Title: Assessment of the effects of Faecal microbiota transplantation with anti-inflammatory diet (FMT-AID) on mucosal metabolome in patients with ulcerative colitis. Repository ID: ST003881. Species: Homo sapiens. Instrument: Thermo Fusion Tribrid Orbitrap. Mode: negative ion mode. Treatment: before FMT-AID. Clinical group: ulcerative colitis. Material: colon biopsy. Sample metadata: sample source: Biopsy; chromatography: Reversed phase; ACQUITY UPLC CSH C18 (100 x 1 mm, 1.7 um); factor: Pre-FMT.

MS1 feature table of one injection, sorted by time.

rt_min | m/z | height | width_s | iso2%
12.59 | 166.0985 | 7.6e3 | 12 | -
12.59 | 128.8779 | 7.0e3 | 20 | -
12.62 | 104.9537 | 6.3e4 | 80 | -
12.62 | 211.9180 | 5.5e4 | 55 | -
12.62 | 91.0128 | 4.2e4 | 14 | -
12.62 | 177.9569 | 3.3e4 | 66 | -
12.62 | 121.9439 | 2.6e4 | 73 | -
12.62 | 172.8679 | 1.5e4 | 75 | -
12.62 | 450.0803 | 1.2e4 | 30 | -
12.62 | 126.8809 | 1.1e4 | 66 | -
12.62 | 223.9511 | 8.8e3 | 18 | -
12.62 | 296.8905 | 7.8e3 | 14 | -
12.62 | 236.8577 | 6.5e3 | 14 | -
12.65 | 315.8335 | 3.5e4 | 59 | -
12.65 | 201.8892 | 2.9e4 | 50 | -
12.65 | 136.8629 | 1.9e4 | 11 | -
12.65 | 154.8984 | 1.5e4 | 44 | -
12.65 | 269.8451 | 1.2e4 | 55 | -
12.65 | 281.8638 | 1.0e4 | 43 | -
12.65 | 305.0182 | 9.6e3 | 28 | -
12.65 | 438.5666 | 9.4e3 | 34 | -
12.65 | 171.8317 | 8.6e3 | 11 | -
12.65 | 222.8860 | 7.5e3 | 18 | -
12.65 | 156.0301 | 7.1e3 | 16 | -
12.65 | 324.5294 | 7.0e3 | 25 | -
12.65 | 164.8969 | 6.7e3 | 39 | -
12.68 | 119.9074 | 3.5e4 | 70 | -
12.68 | 134.8659 | 2.9e4 | 68 | -
12.68 | 203.8863 | 2.0e4 | 41 | -
12.68 | 170.8708 | 1.9e4 | 79 | -
12.68 | 136.9097 | 1.2e4 | 70 | -
12.68 | 226.9963 | 1.0e4 | 57 | -
12.68 | 195.0663 | 8.8e3 | 52 | -
12.71 | 255.8222 | 7.1e4 | 43 | -
12.71 | 160.8419 | 3.8e4 | 57 | -
12.71 | 112.0515 | 9.0e3 | 39 | -
12.71 | 137.8989 | 9.0e3 | 55 | -
12.71 | 269.8380 | 8.8e3 | 30 | -
12.71 | 223.8395 | 8.7e3 | 55 | -
12.71 | 138.9800 | 7.8e3 | 73 | -
12.74 | 257.8193 | 6.8e4 | 44 | -
12.74 | 162.8390 | 4.2e4 | 55 | -
12.74 | 136.8630 | 2.1e4 | 18 | -
12.74 | 125.8730 | 2.1e4 | 53 | -
12.74 | 94.9249 | 1.6e4 | 69 | -
12.74 | 113.0606 | 7.4e3 | 20 | -
12.77 | 205.8397 | 5.7e4 | 50 | -
12.77 | 163.8973 | 5.5e4 | 71 | -
12.77 | 221.8425 | 5.0e4 | 57 | -
12.77 | 127.8701 | 1.4e4 | 48 | -
12.77 | 197.8079 | 8.9e3 | 12 | -
12.77 | 136.9322 | 8.4e3 | 41 | -
12.77 | 388.8740 | 6.6e3 | 28 | -
12.80 | 132.8677 | 7.8e4 | 73 | -
12.80 | 267.8481 | 6.9e4 | 57 | -
12.80 | 207.8368 | 6.0e4 | 46 | -
12.80 | 91.0133 | 3.7e4 | 14 | -
12.80 | 167.8366 | 2.8e4 | 44 | -
12.80 | 169.8335 | 2.5e4 | 36 | -
12.80 | 164.8361 | 1.3e4 | 59 | -
12.80 | 281.8544 | 9.1e3 | 57 | -
12.80 | 219.8627 | 8.6e3 | 48 | -
12.83 | 219.8454 | 7.8e4 | 57 | -
12.83 | 217.8656 | 5.1e4 | 55 | -
12.83 | 317.8305 | 2.8e4 | 53 | -
12.83 | 259.8163 | 2.5e4 | 48 | -
12.83 | 209.8338 | 1.7e4 | 48 | -
12.83 | 189.8707 | 1.2e4 | 55 | -
12.83 | 171.8318 | 1.0e4 | 25 | -
12.83 | 248.8872 | 6.1e3 | 21 | -
12.83 | 254.9913 | 5.5e3 | 11 | -
12.86 | 187.8736 | 1.8e4 | 57 | -
12.86 | 89.0151 | 8.9e3 | 37 | -
12.86 | 90.9081 | 5.8e3 | 14 | -
12.89 | 146.9232 | 2.8e4 | 14 | -
12.89 | 121.9045 | 1.2e4 | 73 | -
12.89 | 116.9310 | 1.1e4 | 44 | -
12.89 | 154.9281 | 8.8e3 | 30 | -
12.89 | 195.9132 | 7.1e3 | 27 | -
12.89 | 89.0255 | 7.0e3 | 12 | -
12.89 | 336.8559 | 6.4e3 | 16 | -
12.92 | 215.8685 | 7.7e4 | 55 | -
12.92 | 135.9019 | 2.4e4 | 71 | -
12.92 | 153.8685 | 1.4e4 | 54 | -
12.95 | 91.0130 | 4.2e4 | 9 | -
12.95 | 361.8724 | 9.7e3 | 59 | -
12.98 | 193.0870 | 7.1e3 | 11 | -
13.00 | 477.5659 | 1.1e4 | 52 | -
13.00 | 333.8957 | 7.3e3 | 28 | -
13.00 | 88.0402 | 7.0e3 | 21 | -
13.00 | 112.0039 | 6.4e3 | 14 | -
13.00 | 263.8557 | 6.3e3 | 23 | -
13.00 | 283.1553 | 6.0e3 | 21 | -
13.03 | 174.9516 | 8.4e3 | 27 | -
13.03 | 155.8655 | 8.2e3 | 44 | -
13.03 | 154.9186 | 6.8e3 | 25 | -
13.03 | 342.0597 | 5.6e3 | 11 | -
13.06 | 170.9442 | 9.7e3 | 29 | -
13.06 | 112.9721 | 8.0e3 | 34 | -
13.09 | 112.9990 | 2.0e4 | 16 | -
